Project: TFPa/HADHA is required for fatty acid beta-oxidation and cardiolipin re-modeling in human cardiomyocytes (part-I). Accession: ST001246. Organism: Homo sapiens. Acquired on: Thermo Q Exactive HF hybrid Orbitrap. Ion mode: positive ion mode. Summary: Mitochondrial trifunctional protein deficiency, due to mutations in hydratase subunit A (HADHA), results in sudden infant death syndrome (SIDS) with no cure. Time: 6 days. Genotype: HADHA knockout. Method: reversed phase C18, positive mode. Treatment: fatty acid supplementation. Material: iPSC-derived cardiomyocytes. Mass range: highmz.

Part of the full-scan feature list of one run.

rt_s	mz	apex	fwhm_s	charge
38	1519.0482	1.4e5	1	1
199	1910.6337	1.1e5	3	-
200	1392.0141	6.0e4	3	2
200	1355.5380	4.0e5	2	2
200	1339.0432	3.1e5	3	2
200	1783.7281	2.9e5	2	-
200	1827.7826	1.5e5	3	-
200	1494.9315	1.4e5	4	1
200	1568.7470	1.4e5	2	-
200	1395.1351	1.4e5	3	-
200	1355.0360	1.3e5	2	-
200	1400.6352	1.1e5	2	2
200	1376.0857	1.0e5	3	-
200	1810.7557	7.6e4	3	2
200	1393.6289	7.1e4	3	-
200	1836.3105	6.9e4	4	-
200	1882.6713	5.4e4	3	-
200	1377.0045	4.6e4	3	-
201	1822.1856	3.0e5	3	-
201	1784.2224	2.6e5	2	1
201	1382.0996	2.4e5	3	2
201	1407.9886	2.4e5	3	2
201	1384.0186	2.2e5	2	-
201	1389.1043	2.2e5	3	2
201	1859.6905	2.0e5	3	1
201	1823.6841	1.8e5	2	-
201	1365.5891	1.7e5	2	2
201	1342.5189	1.0e5	3	2
201	1223.7037	6.6e4	3	-
201	1378.5121	4.2e5	3	2
201	1849.6652	4.0e5	3	-
201	1909.6322	3.7e5	3	-
201	1387.8156	2.7e5	3	1
201	1409.4944	2.6e5	3	2
201	1879.6585	2.5e5	3	-
201	1837.3173	2.5e5	3	-
201	1394.6314	2.4e5	3	-
201	1851.3371	2.2e5	3	3
201	1911.6474	2.0e5	3	-
201	1850.1649	2.0e5	2	1
